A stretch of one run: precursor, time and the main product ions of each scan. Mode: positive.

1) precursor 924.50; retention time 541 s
{900.5557, 3757} {902.5312, 3933} {903.0489, 3925} {903.3296, 3698} {903.5530, 3930} {904.4786, 5043} {904.5504, 4550} {905.4671, 3706} {905.5667, 4462} {906.5604, 5151} {907.5235, 5273} {908.3088, 3942} {908.5541, 4807} {908.8097, 3830} {909.2299, 4008} {909.5602, 8432} {910.2391, 6327} {911.0279, 3711} {911.5525, 4289} {912.5479, 9491} {913.5405, 9999} {914.5486, 7070} {915.2452, 5131} {915.8709, 5888} {917.5279, 3728} {919.5635, 5717} {920.5660, 3850} {922.5482, 4211}

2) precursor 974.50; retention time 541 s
{946.9140, 2159} {949.0618, 1839} {950.5646, 1769} {951.4608, 1971} {951.5399, 3310} {951.9269, 2593} {952.2515, 4035} {952.4722, 2049} {952.5792, 2464} {953.2545, 1888} {953.5730, 2363} {956.5685, 2409} {956.9315, 2641} {957.5578, 2090} {957.9022, 2210} {958.5554, 2447} {959.5593, 2610} {960.5739, 3249} {961.5731, 3047} {964.4339, 4028} {964.9003, 1861} {965.4828, 3174} {966.8624, 1970} {969.5836, 1986} {970.2938, 1822} {970.5820, 1908} {971.3649, 6303} {972.3545, 9999}

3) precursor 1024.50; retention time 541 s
{989.2694, 5066} {989.6111, 4565} {989.9346, 3548} {1001.5671, 5008} {1002.6095, 3393} {1003.5692, 7310} {1006.2570, 4946} {1006.5934, 5112} {1007.5570, 3834} {1009.4969, 4434} {1010.2975, 3500} {1011.3148, 3591} {1013.5714, 3332} {1013.7338, 3498} {1014.2457, 4095} {1014.4945, 7379} {1015.0049, 5053} {1015.2675, 3506} {1015.4888, 7801} {1016.6033, 4719} {1016.8983, 3588} {1018.5880, 9999} {1019.6059, 7635} {1020.2914, 4106} {1020.6205, 6173} {1020.9628, 6168} {1021.6237, 3692} {1021.9334, 3514}

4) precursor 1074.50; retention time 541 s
{1045.6024, 1575} {1052.7495, 1653} {1053.0131, 3789} {1053.2590, 5053} {1053.5115, 5327} {1053.7622, 2754} {1054.0291, 1551} {1054.2594, 1440} {1056.2726, 1553} {1057.6270, 2096} {1060.9791, 2314} {1061.2451, 1622} {1062.6237, 9999} {1063.0027, 2871} {1063.2841, 4917} {1063.5192, 3593} {1063.6329, 6230} {1063.7841, 3379} {1064.0104, 3440} {1064.2926, 2556} {1064.6310, 1936} {1067.5774, 9696} {1067.9642, 1733} {1068.2965, 1905} {1068.5801, 6459} {1069.6028, 2881} {1071.4169, 4531} {1072.4291, 3938}

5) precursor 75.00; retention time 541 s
{51.0224, 497} {53.0016, 741} {53.0372, 351} {56.0489, 1092} {58.0648, 454} {59.0498, 9999} {60.0487, 1211} {60.0804, 413} {61.0384, 1551} {69.0450, 2798} {70.0636, 355} {72.0488, 360} {72.0805, 635} {73.0640, 635}

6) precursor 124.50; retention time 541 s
{55.0550, 1304} {56.0500, 527} {58.0660, 8617} {59.0506, 2435} {59.0731, 3200} {65.0388, 2225} {70.0659, 1549} {72.0803, 933} {73.0661, 2932} {77.0391, 812} {81.0679, 910} {83.0839, 556} {86.0893, 809} {91.0550, 1471} {93.0309, 679} {93.0550, 635} {93.0705, 465} {103.0564, 936} {106.0646, 1311} {107.0668, 545} {109.0098, 1468} {114.0709, 1028} {114.0930, 518} {118.0865, 9999} {119.0886, 582} {121.0292, 1160} {121.0796, 580} {122.1006, 580}

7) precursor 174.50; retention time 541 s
{59.0489, 2060} {84.9586, 2878} {91.0533, 3464} {103.0439, 2636} {107.0478, 3769} {115.0549, 2313} {120.0791, 3017} {129.0657, 2612} {130.0654, 4138} {131.0840, 2035} {132.0774, 2561} {134.0610, 2912} {135.0436, 6904} {135.0922, 3283} {146.0728, 2232} {149.0229, 9999} {149.0947, 3630} {150.0258, 2272} {151.0437, 2102} {156.0872, 4648} {158.0939, 3169} {162.0576, 5488} {162.1119, 6508} {163.0362, 4377} {163.1188, 3984} {170.0969, 2320} {171.1476, 2235} {172.1120, 2534}

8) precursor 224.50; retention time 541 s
{77.0393, 2304} {91.0541, 2266} {93.0688, 2626} {118.0654, 6209} {129.0706, 2569} {130.0647, 7890} {141.0085, 3779} {145.0978, 2571} {146.0605, 4024} {149.0218, 8762} {155.0714, 2550} {159.0661, 2893} {160.0777, 3003} {165.0553, 3987} {170.0622, 3518} {177.0564, 3852} {188.0716, 6242} {189.0786, 2422} {201.0490, 5672} {201.1091, 3594} {205.1579, 9999} {206.0819, 6895} {206.1627, 3810} {207.1626, 2370} {219.0590, 6119} {219.1744, 3155} {220.1775, 2801} {221.1847, 2646}

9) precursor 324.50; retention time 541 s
{85.0277, 4401} {89.0568, 6240} {98.9818, 2337} {112.8947, 3864} {133.0830, 8471} {177.1120, 2917} {199.1647, 3420} {221.1401, 2351} {222.1270, 2459} {223.0603, 2241} {253.1025, 2634} {255.1563, 3379} {277.2197, 2499} {285.1073, 2280} {285.1874, 2280} {295.2171, 2846} {299.1013, 2475} {300.1509, 2479} {301.1352, 9999} {303.1212, 4333} {304.2021, 3435} {305.2132, 5151} {307.1333, 3169} {309.1168, 2380} {314.1663, 2407} {317.1119, 6445} {319.2013, 2295} {321.1271, 3252}

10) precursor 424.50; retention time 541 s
{87.0448, 976} {89.0602, 8349} {131.0697, 995} {133.0866, 9999} {177.1131, 6381} {199.1272, 1175} {221.1394, 1782} {243.1529, 1269} {261.1359, 880} {265.1670, 1412} {283.1776, 950} {349.2028, 1153} {384.2388, 7880} {384.7375, 2697} {385.2394, 1317} {392.7512, 6269} {393.2534, 3559} {401.2645, 2544} {401.7688, 1129} {403.2130, 2334} {403.7174, 914} {404.2354, 5566} {404.7367, 1889} {405.2302, 1152} {412.7491, 5629} {413.2498, 2798} {415.2524, 1329} {421.2610, 1947}

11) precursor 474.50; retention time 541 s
{89.0604, 5273} {133.0856, 7641} {147.0658, 3244} {177.1129, 4257} {221.0832, 2766} {281.0454, 2883} {341.0183, 9936} {342.0214, 3650} {343.0188, 2680} {369.1222, 4040} {429.0894, 9999} {430.0843, 2383} {435.2255, 2400} {443.2821, 6845} {444.2909, 2383} {445.1151, 9691} {446.1191, 3415} {447.1136, 4340} {453.2139, 5126} {457.2609, 5541} {458.2800, 3166} {459.1697, 2522} {459.2863, 4108} {460.2882, 2761} {462.1532, 3291} {464.1570, 2763} {465.2662, 9096} {466.2672, 2658}

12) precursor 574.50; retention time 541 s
{89.0581, 4958} {133.0857, 9140} {177.1120, 3852} {195.1215, 1937} {239.1503, 2433} {243.1217, 1990} {283.1764, 2285} {287.1486, 2278} {331.1707, 1996} {375.2073, 1965} {542.2817, 2041} {545.3199, 8998} {545.8195, 5795} {546.3214, 2313} {547.3297, 1813} {553.8313, 9999} {554.3344, 7470} {554.8317, 2240} {562.3464, 8642} {562.8459, 5078} {563.3424, 2293} {564.2977, 4145} {564.3549, 2575} {564.7994, 1904} {565.3063, 2151} {567.3279, 4135} {569.3166, 2549} {572.8141, 2636}

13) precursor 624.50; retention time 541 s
{89.0596, 1727} {133.0867, 3681} {177.1118, 2254} {221.0841, 1604} {281.0504, 1247} {355.0680, 4738} {356.0712, 1503} {371.2234, 1437} {587.3286, 1273} {591.3557, 2597} {597.8600, 2966} {598.3621, 2070} {604.3514, 3630} {605.3560, 2145} {605.7972, 1640} {606.3722, 4816} {606.8798, 2785} {607.3748, 1678} {608.3871, 6811} {609.3934, 2220} {610.1799, 9999} {611.1869, 3908} {611.3040, 1431} {612.1752, 3303} {613.3401, 1936} {614.3698, 1592} {617.3344, 1399} {620.3726, 1921}

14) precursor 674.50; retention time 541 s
{120.0819, 9999} {133.0870, 3105} {177.0884, 8139} {253.1214, 5585} {324.1562, 3581} {382.1762, 2178} {497.2011, 3945} {610.7514, 4797} {611.2404, 5585} {635.3861, 1835} {652.4136, 6537} {653.3989, 4697} {654.2659, 6249} {654.7615, 4824} {655.2783, 2110} {663.2715, 9149} {663.7716, 6713} {664.2742, 4318} {669.3128, 3696}

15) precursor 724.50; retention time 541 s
{120.0811, 950} {133.0865, 1006} {177.0887, 2457} {324.1559, 1210} {611.2452, 628} {654.2658, 924} {654.7678, 598} {698.7904, 4428} {699.2906, 4201} {699.7913, 1836} {700.2914, 890} {701.2404, 646} {701.3959, 1815} {702.4022, 718} {709.7750, 1826} {710.2852, 1142} {710.7861, 558} {713.3387, 1857} {714.3453, 623} {715.4412, 606} {717.3713, 9999} {717.7706, 2898} {718.3745, 3432} {718.7709, 967} {719.3866, 2700} {720.4110, 997} {720.7698, 686} {721.2681, 682}

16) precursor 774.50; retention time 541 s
{133.0845, 447} {177.1118, 337} {757.3613, 1454} {758.3648, 616} {759.3504, 392} {761.3918, 9999} {762.3968, 3674} {763.4039, 2431} {764.4136, 883} {765.4310, 432} {767.4625, 1648} {768.4677, 757} {769.4706, 349} {769.7253, 331} {769.9702, 347} {770.2252, 304} {770.4755, 359}

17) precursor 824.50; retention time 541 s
{801.3860, 2849} {802.3921, 1217} {803.3839, 598} {805.4140, 9999} {806.4190, 4170} {807.4265, 2536} {808.4349, 959}

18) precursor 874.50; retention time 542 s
{850.5277, 2374} {851.5093, 3855} {852.5179, 3103} {852.7749, 3183} {853.0208, 3440} {853.2830, 8144} {853.5236, 7450} {853.7844, 4924} {854.5282, 2937} {856.5198, 2783} {856.7770, 2539} {857.0339, 3940} {857.3207, 9999} {858.3366, 5000} {859.2269, 3596} {859.5131, 2322} {860.2528, 2416} {862.5207, 2267} {863.5239, 4707} {867.2392, 2274} {867.5137, 2302} {868.5128, 7533} {869.5131, 3740} {870.5312, 2683} {871.5197, 3332} {872.2174, 2531} {872.5378, 3686} {872.8746, 2815}

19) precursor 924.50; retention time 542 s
{900.5550, 3628} {901.5369, 3569} {902.2957, 3244} {904.0530, 3894} {905.0607, 3191} {905.4857, 5737} {905.5651, 3896} {905.8327, 4399} {906.5480, 3896} {908.0537, 4472} {908.3026, 4233} {908.5577, 4035} {908.8046, 4477} {909.3195, 3337} {909.5593, 6567} {909.9045, 4404} {910.2374, 3645} {912.5428, 9999} {913.5409, 7782} {914.2186, 3776} {914.5573, 4040} {914.8964, 3327} {915.2375, 5322} {915.5570, 7001} {917.5418, 5205} {919.5641, 4951} {920.0487, 3784} {920.5352, 4248}

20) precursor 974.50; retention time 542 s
{947.5795, 2459} {950.5629, 3003} {951.4661, 3901} {951.9083, 3747} {952.2449, 3410} {952.5814, 4687} {953.5760, 2171} {955.0626, 2418} {956.5635, 2423} {956.9370, 2024} {957.5320, 2617} {958.5535, 3020} {959.2312, 2125} {960.5798, 3274} {961.2653, 1982} {961.5845, 2333} {962.5829, 3020} {963.5805, 2929} {964.4563, 3674} {965.4631, 2810} {965.5519, 2339} {966.5610, 2385} {967.8654, 2968} {968.5816, 2434} {968.9100, 2585} {971.3667, 9023} {971.8333, 2186} {972.3739, 9999}

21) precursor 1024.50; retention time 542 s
{989.2864, 2342} {997.6120, 2510} {1001.5703, 5620} {1002.2748, 2355} {1002.5931, 2240} {1002.9026, 2467} {1003.5862, 3335} {1006.2893, 2534} {1007.5905, 2590} {1009.3234, 2595} {1009.5352, 3686} {1010.3322, 2942} {1011.6072, 2424} {1011.9709, 2888} {1013.2588, 2998} {1014.2340, 3120} {1014.4799, 2605} {1015.4797, 3474} {1015.5477, 4692} {1016.5902, 3593} {1017.6379, 2541} {1018.6025, 9999} {1018.9384, 2197} {1019.6006, 5512} {1020.2957, 2146} {1020.6239, 3718} {1021.2953, 2905} {1021.9637, 2605}

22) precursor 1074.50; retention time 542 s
{1053.0272, 6049} {1053.2667, 5854} {1053.5116, 5649} {1053.7726, 2230} {1053.9996, 2462} {1054.6322, 1564} {1055.5995, 2231} {1057.6541, 1396} {1057.9507, 1329} {1058.3069, 1333} {1058.6244, 1365} {1059.5734, 3227} {1061.6130, 1562} {1062.5227, 1307} {1062.6122, 9999} {1063.0000, 3696} {1063.2717, 5424} {1063.5903, 8036} {1063.7739, 2189} {1064.0232, 2374} {1064.3109, 1705} {1064.6219, 2824} {1067.5732, 9481} {1067.9908, 1404} {1068.5945, 4575} {1069.5913, 2012} {1071.4230, 5981} {1072.4236, 2654}

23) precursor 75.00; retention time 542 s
{53.0014, 1388} {53.0388, 358} {56.0485, 366} {57.0660, 420} {59.0487, 9999} {60.0482, 1406} {60.0777, 380} {61.0307, 1297} {61.0392, 480} {65.0377, 547} {69.0434, 3169} {70.0664, 410} {72.0392, 726} {72.0770, 622}

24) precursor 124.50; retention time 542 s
{55.0537, 487} {56.0490, 396} {58.0643, 6664} {59.0485, 1720} {59.0698, 2993} {60.0491, 664} {65.0360, 1084} {66.0337, 657} {70.0644, 577} {72.0794, 1009} {73.0628, 1445} {77.0389, 796} {84.0439, 600} {84.0801, 542} {85.0794, 457} {91.0521, 656} {93.0459, 479} {95.0468, 543} {100.0746, 407} {108.0797, 1329} {109.0639, 454} {114.0657, 399} {114.0921, 397} {116.0678, 472} {117.0634, 742} {118.0855, 9999} {119.0895, 1182} {121.0309, 480}

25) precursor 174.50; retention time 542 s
{77.0374, 1495} {79.0528, 1477} {91.0530, 2147} {93.0640, 1869} {103.0439, 1689} {105.0682, 2272} {107.0467, 2455} {116.0714, 1835} {117.0576, 1800} {121.0272, 1523} {130.0635, 1761} {133.0627, 2239} {134.0628, 1560} {135.0421, 4558} {135.1101, 2116} {141.0773, 1495} {146.0710, 1815} {149.0235, 4855} {149.1171, 1787} {152.1441, 1550} {157.0849, 2282} {160.0954, 1701} {162.0564, 3767} {162.1122, 9999} {163.0396, 2842} {163.1234, 1566} {164.1076, 1672} {172.1096, 2693}

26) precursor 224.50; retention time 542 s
{59.0489, 2020} {77.0396, 2192} {91.0554, 2788} {93.0688, 2786} {115.0534, 2074} {117.0617, 2407} {118.0630, 5341} {119.0788, 2033} {130.0662, 7675} {131.0778, 2323} {141.0087, 2994} {143.0768, 2359} {146.0619, 2650} {149.0251, 8553} {159.0644, 3042} {160.0751, 4149} {161.0845, 1994} {165.0561, 3426} {188.0711, 5511} {193.0881, 1925} {201.0470, 4247} {205.1587, 9999} {206.0813, 5245} {206.1646, 2101} {217.1074, 2048} {219.0550, 8322} {219.1754, 1948} {220.1817, 3145}

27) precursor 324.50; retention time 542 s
{85.0280, 4707} {112.8974, 4533} {133.0879, 9999} {141.0912, 3894} {149.0213, 3535} {159.1169, 3791} {163.1052, 3488} {177.1106, 4782} {187.0954, 4692} {197.9288, 5039} {199.1249, 4465} {205.1089, 4704} {241.0996, 4904} {255.1612, 4172} {256.0915, 5478} {297.1620, 3767} {301.1105, 4311} {301.1494, 9325} {303.1246, 6230} {304.2162, 6215} {305.1463, 3818} {311.1435, 3867} {312.1443, 6542} {313.1151, 5092} {314.1228, 3884} {315.1393, 6103} {318.1987, 4433} {321.1364, 4191}

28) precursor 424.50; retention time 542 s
{87.0433, 903} {89.0587, 6703} {133.0854, 9999} {155.0681, 855} {155.0976, 900} {175.0978, 929} {177.1126, 5820} {199.1235, 1490} {221.1376, 2095} {265.1605, 1050} {309.1896, 900} {384.2352, 7060} {384.7371, 2917} {385.2391, 1023} {392.7499, 6371} {393.2489, 2981} {401.2609, 2795} {401.7591, 1294} {403.2124, 2026} {404.2310, 5703} {404.7335, 2178} {405.2330, 999} {412.7462, 3945} {413.2477, 2746} {415.2566, 1437} {421.2589, 2005} {421.7554, 977} {422.1920, 957}

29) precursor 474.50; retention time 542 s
{89.0593, 4611} {133.0843, 5371} {147.0650, 3208} {177.1101, 3376} {221.0853, 3479} {341.0166, 9018} {342.0187, 2258} {343.0164, 2439} {369.1151, 3391} {429.0842, 6337} {439.2398, 2346} {443.2825, 9999} {444.2886, 2566} {445.1157, 7802} {446.1163, 3452} {447.1164, 3813} {453.2061, 3420} {455.2476, 2805} {456.7689, 2556} {457.2617, 5722} {458.2755, 3340} {459.2826, 4497} {460.3016, 2829} {462.1628, 2566} {463.2297, 2619} {464.2578, 2092} {465.2710, 8744} {472.2610, 3327}

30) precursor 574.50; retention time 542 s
{89.0603, 4106} {133.0868, 7016} {177.1135, 3051} {195.1241, 1299} {239.1485, 1915} {243.1245, 1736} {283.1776, 1610} {287.1518, 1672} {542.2841, 1305} {543.3029, 1218} {545.3220, 7270} {545.8217, 5444} {546.3295, 1499} {553.8331, 9999} {554.3351, 6323} {554.8370, 2910} {560.3199, 1468} {562.3475, 8202} {562.8492, 5092} {563.3506, 2661} {564.2977, 3415} {564.3599, 2046} {564.8110, 2124} {565.2999, 1334} {567.3257, 2342} {567.8356, 1229} {569.3254, 1535} {572.8129, 2715}

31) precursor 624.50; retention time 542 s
{89.0601, 1698} {133.0860, 3982} {177.1133, 2261} {355.0725, 4279} {587.3241, 2009} {589.3503, 2993} {589.8538, 1726} {591.3596, 2016} {597.8619, 4184} {598.3637, 4609} {598.8691, 1593} {604.3539, 4648} {605.2805, 2099} {606.3688, 7504} {606.8793, 3464} {607.3686, 2834} {608.3832, 9999} {609.3225, 1693} {609.3917, 1964} {610.1865, 5961} {611.1882, 4746} {611.2950, 1905} {612.1863, 3601} {613.1826, 2319} {613.3605, 2614} {614.3585, 1849} {616.8345, 1443} {617.3428, 1853}

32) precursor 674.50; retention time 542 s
{120.0812, 9999} {133.0869, 2534} {177.0886, 7865} {235.1079, 2049} {253.1197, 6453} {324.1579, 4474} {382.1752, 2749} {497.1988, 3597} {610.7502, 4667} {611.2479, 7001} {612.2426, 2092} {635.3848, 1948} {652.4138, 6397} {653.4123, 2718} {654.2647, 6280} {654.7628, 4603} {655.2679, 3112} {663.2695, 9582} {663.7700, 8429} {664.2729, 4189} {669.3054, 4161}

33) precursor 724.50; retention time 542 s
{120.0817, 934} {133.0865, 963} {177.0895, 3186} {324.1600, 1256} {497.2069, 814} {611.2540, 638} {654.2682, 825} {654.7665, 779} {698.7889, 4440} {699.2929, 3584} {699.7966, 1925} {700.2967, 819} {701.3949, 1886} {702.3958, 774} {703.4227, 569} {709.7794, 1994} {710.2790, 1339} {710.7859, 652} {713.3379, 1777} {714.3398, 784} {717.3709, 9999} {717.7683, 2866} {718.3758, 3615} {718.7654, 538} {719.3926, 2688} {720.3976, 1102} {720.7807, 842} {721.2721, 841}

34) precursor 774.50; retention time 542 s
{133.0873, 546} {177.1121, 342} {757.3659, 1268} {758.3694, 596} {761.3962, 9999} {762.3995, 3437} {763.4105, 2284} {764.4200, 917} {765.4204, 340} {766.4749, 379} {767.4673, 1506} {768.4698, 849} {769.9789, 358}

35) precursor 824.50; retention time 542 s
{801.3895, 2793} {802.3970, 1024} {803.4036, 571} {805.4196, 9999} {806.4241, 3974} {807.4299, 2485} {808.4457, 815}

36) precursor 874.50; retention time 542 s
{849.5280, 1689} {851.4939, 3230} {852.5022, 3737} {852.7737, 1968} {853.0290, 2323} {853.2827, 5151} {853.5306, 5551} {853.7816, 3637} {854.0290, 2351} {857.0339, 2492} {857.3238, 5893} {857.5358, 1837} {858.3284, 4140} {858.5266, 1900} {859.2260, 1678} {859.3783, 1824} {859.5364, 1616} {860.5330, 1594} {863.5294, 2795} {864.5217, 1786} {865.5008, 1686} {867.5289, 1791} {868.5159, 9999} {869.5106, 6616} {870.5151, 3696} {871.5262, 2362} {872.5402, 2433} {872.8782, 1609}

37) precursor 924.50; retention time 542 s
{895.5405, 4582} {901.2475, 5380} {902.2949, 4824} {902.5474, 5458} {903.0412, 4362} {903.5493, 4516} {905.2679, 7026} {905.5359, 8056} {906.0558, 4760} {907.2736, 6479} {908.3034, 5624} {908.5573, 6103} {908.8021, 6650} {909.2263, 5161} {909.5695, 7753} {910.2313, 7987} {910.5574, 8388} {912.5497, 9999} {913.5522, 9491} {914.2379, 4890} {914.5509, 8276} {914.9047, 4553} {915.2327, 5644} {915.5512, 7773} {917.5410, 4397} {919.2760, 4318} {919.5692, 6459} {920.5704, 4960}

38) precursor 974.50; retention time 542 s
{936.5745, 2959} {947.5718, 3215} {951.2415, 2810} {951.4702, 6035} {951.5760, 5444} {951.9202, 5351} {952.2626, 4897} {952.5655, 8261} {953.5616, 3405} {954.5657, 3169} {956.9145, 4543} {957.2503, 3715} {957.5584, 5571} {958.5448, 3957} {959.5515, 3235} {960.5751, 4204} {961.5914, 3479} {962.5739, 3186} {963.5609, 3964} {964.4865, 2949} {964.5823, 3244} {965.5623, 7948} {967.4927, 2829} {969.5629, 2834} {970.2616, 3437} {971.3656, 9066} {971.5773, 3925} {972.3668, 9999}

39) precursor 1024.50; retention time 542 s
{993.5900, 4328} {1000.5784, 3359} {1002.5733, 6171} {1003.9294, 4360} {1005.9227, 4428} {1006.9343, 3906} {1008.1326, 3093} {1009.1975, 3086} {1010.6149, 3017} {1011.6169, 4309} {1014.2556, 4235} {1014.4968, 3405} {1014.7842, 3098} {1014.9890, 3017} {1015.2732, 3100} {1015.5015, 7997} {1016.5029, 3171} {1016.5956, 3405} {1016.9300, 4318} {1017.2131, 3479} {1017.5974, 3935} {1018.6000, 9999} {1019.6008, 5605} {1019.9647, 3254} {1020.6293, 3337} {1021.6051, 3562} {1022.2857, 3476} {1022.6124, 4848}

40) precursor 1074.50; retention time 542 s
{1045.6060, 2151} {1051.0051, 1859} {1053.0129, 6576} {1053.2664, 6254} {1053.5203, 6044} {1053.6301, 1871} {1053.7677, 4287} {1056.6042, 2250} {1057.6458, 2210} {1057.9899, 2014} {1059.2954, 1916} {1062.6373, 9999} {1063.0004, 3303} {1063.2949, 4433} {1063.5314, 6396} {1063.6455, 7900} {1063.7848, 3664} {1064.0165, 5912} {1064.2872, 2171} {1064.6405, 2218} {1067.5857, 9232} {1068.5895, 6772} {1069.2727, 1776} {1069.5769, 3598} {1069.9856, 2568} {1071.4285, 6635} {1072.4353, 4843} {1072.6323, 1936}

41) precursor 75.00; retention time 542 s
{50.0141, 375} {53.0012, 859} {53.0382, 341} {59.0493, 9999} {60.0480, 865} {60.0773, 1278} {61.0300, 1199} {65.0336, 382} {69.0432, 1720} {70.0651, 1082} {72.0430, 451} {72.0795, 600} {73.0629, 352}

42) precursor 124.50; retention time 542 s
{55.0547, 601} {58.0655, 7592} {59.0501, 2102} {59.0727, 2053} {65.0385, 1791} {67.0519, 764} {70.0645, 781} {72.0810, 1345} {73.0630, 1042} {77.0392, 962} {79.0561, 361} {81.0736, 437} {84.0454, 707} {91.0536, 580} {93.0434, 698} {107.0620, 665} {108.0808, 632} {109.0094, 551} {114.0685, 822} {114.0899, 618} {118.0848, 9999} {119.0417, 351} {119.0919, 878} {120.0873, 666} {121.0266, 1341} {121.0727, 716} {121.0988, 354} {122.0935, 1025}

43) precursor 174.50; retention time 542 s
{70.0624, 2524} {73.0625, 2722} {77.0380, 2795} {84.0784, 2614} {84.9589, 3896} {91.0512, 3676} {93.0669, 2414} {95.0819, 2120} {105.0684, 3674} {106.0679, 2842} {107.0726, 5107} {130.0658, 3899} {132.0822, 2495} {133.0623, 3286} {135.0412, 8070} {135.1045, 3308} {149.0232, 9101} {151.1050, 4216} {157.0790, 3149} {158.0963, 3894} {159.0675, 2949} {160.1001, 2861} {161.0910, 2746} {162.0570, 5659} {162.1107, 9999} {163.0456, 4689} {163.1199, 3198} {170.1013, 3493}

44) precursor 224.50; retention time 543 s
{77.0375, 3651} {91.0545, 2710} {93.0703, 2510} {115.0550, 2368} {117.0620, 2984} {118.0642, 6438} {119.0821, 2293} {129.0674, 4121} {130.0652, 7795} {131.0817, 3504} {132.0821, 2928} {141.0099, 4943} {145.1020, 2289} {146.0597, 3940} {149.0236, 9999} {159.0651, 2525} {160.0751, 5079} {165.0535, 3996} {170.0612, 2679} {172.1104, 2484} {188.0678, 8083} {201.0443, 3123} {205.1607, 9496} {206.0839, 7614} {206.1633, 2371} {217.1054, 2580} {219.0596, 6297} {220.1782, 5048}

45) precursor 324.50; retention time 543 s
{85.0287, 5703} {89.0598, 3962} {112.8957, 4355} {133.0866, 9999} {151.0697, 3086} {153.0957, 3845} {169.0835, 4794} {177.1100, 6108} {181.0856, 3637} {182.0826, 3152} {215.1205, 3691} {255.1595, 4050} {265.1295, 6005} {267.1587, 3650} {269.1414, 4941} {279.1435, 4516} {283.1107, 4082} {287.1547, 3454} {301.1400, 7275} {303.1644, 4231} {304.2169, 4921} {309.2128, 3735} {311.1652, 3066} {314.1628, 6503} {315.1400, 7607} {317.1246, 6913} {318.1977, 3645} {321.8983, 5219}

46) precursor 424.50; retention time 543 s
{87.0442, 871} {89.0591, 7211} {133.0858, 9999} {134.0898, 912} {155.0700, 1175} {175.0966, 1148} {177.1115, 5229} {199.1249, 1113} {219.1236, 899} {221.1389, 2424} {265.1681, 821} {384.2365, 5712} {384.7377, 2893} {385.2380, 805} {392.7502, 5493} {393.2501, 3418} {393.7527, 787} {401.2007, 793} {401.2631, 2126} {401.7614, 1000} {403.2139, 1837} {404.2341, 4094} {404.7395, 1496} {409.1805, 859} {412.7459, 4401} {413.2527, 1882} {415.2497, 1290} {421.2572, 1817}

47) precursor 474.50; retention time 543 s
{89.0578, 4213} {133.0853, 6562} {147.0663, 3859} {177.1117, 4196} {207.0302, 2409} {221.0839, 4018} {281.0546, 2436} {283.1744, 2486} {341.0194, 9794} {342.0162, 3657} {343.0121, 2639} {369.1223, 2900} {429.0865, 8573} {430.0881, 3076} {443.2825, 8949} {444.3049, 4399} {445.1211, 9999} {446.1203, 4521} {447.1162, 4233} {453.2102, 3501} {457.2614, 5483} {458.2765, 3982} {459.2889, 4465} {462.2584, 2359} {465.1935, 3020} {465.2656, 9906} {466.2714, 3254} {472.2742, 3147}

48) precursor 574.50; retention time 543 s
{89.0601, 6069} {133.0869, 9999} {177.1125, 4477} {195.1239, 1781} {239.1480, 2654} {243.1246, 1803} {283.1765, 2063} {287.1494, 2201} {327.2047, 1813} {371.2311, 1526} {375.2044, 1699} {542.2807, 1815} {545.3196, 9984} {545.8194, 6240} {546.3250, 2126} {553.8326, 9823} {554.3345, 6069} {554.8350, 2270} {562.3445, 6825} {562.8481, 4902} {563.3484, 2644} {564.3024, 3149} {564.3621, 2301} {564.8027, 2330} {565.3019, 2270} {567.3285, 3567} {569.3121, 2502} {572.8134, 1786}

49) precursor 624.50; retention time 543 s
{89.0579, 2456} {133.0854, 4221} {177.1121, 2522} {355.0703, 4489} {589.3393, 3735} {589.8452, 1937} {591.3594, 2036} {597.8533, 7939} {598.3564, 4179} {604.3529, 4189} {605.3511, 2015} {606.3642, 9999} {606.8728, 5634} {607.3715, 3757} {608.3807, 9926} {609.3201, 2127} {609.3972, 1634} {610.1829, 9272} {611.1870, 4917} {611.2805, 2230} {612.1783, 3139} {613.1801, 2196} {613.3019, 2230} {613.3743, 1722} {614.3680, 2167} {616.8333, 2043} {617.3389, 2110} {620.3768, 2431}

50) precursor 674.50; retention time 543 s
{120.0801, 9999} {133.0848, 2957} {177.0874, 9314} {253.1164, 6049} {324.1534, 3299} {382.1676, 3036} {497.2001, 4006} {610.7438, 4363} {611.2437, 5840} {612.2397, 1860} {652.4084, 7102} {653.4069, 4105} {654.2596, 5523} {654.7632, 4108} {655.2689, 3729} {657.3120, 2773} {663.2667, 9597} {663.7682, 8901} {664.2692, 3565} {669.3094, 3772} {670.3140, 2911} {672.3961, 1805}

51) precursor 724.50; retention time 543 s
{120.0794, 1063} {133.0843, 1481} {177.0879, 3000} {324.1554, 1137} {497.2009, 716} {611.2476, 667} {654.2515, 947} {654.7579, 801} {698.7842, 4658} {699.2864, 3689} {699.7873, 2035} {700.2834, 649} {701.3947, 1611} {702.4022, 633} {709.7750, 1836} {710.2770, 1500} {710.4323, 765} {713.3301, 2539} {714.3409, 632} {715.3405, 676} {717.3666, 9999} {717.7612, 2690} {718.2643, 1352} {718.3716, 3759} {718.7681, 997} {719.3774, 3261} {720.3923, 1078} {720.7688, 825}

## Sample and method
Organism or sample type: Homo sapiens
Acquired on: TripleTOF 5600+
Study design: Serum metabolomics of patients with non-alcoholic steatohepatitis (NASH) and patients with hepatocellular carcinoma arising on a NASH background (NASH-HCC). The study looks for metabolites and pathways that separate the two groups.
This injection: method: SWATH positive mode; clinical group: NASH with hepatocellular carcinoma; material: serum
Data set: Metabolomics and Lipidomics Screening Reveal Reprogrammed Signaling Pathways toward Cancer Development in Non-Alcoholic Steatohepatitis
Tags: NASH, HCC, Cancer, Metabolomics
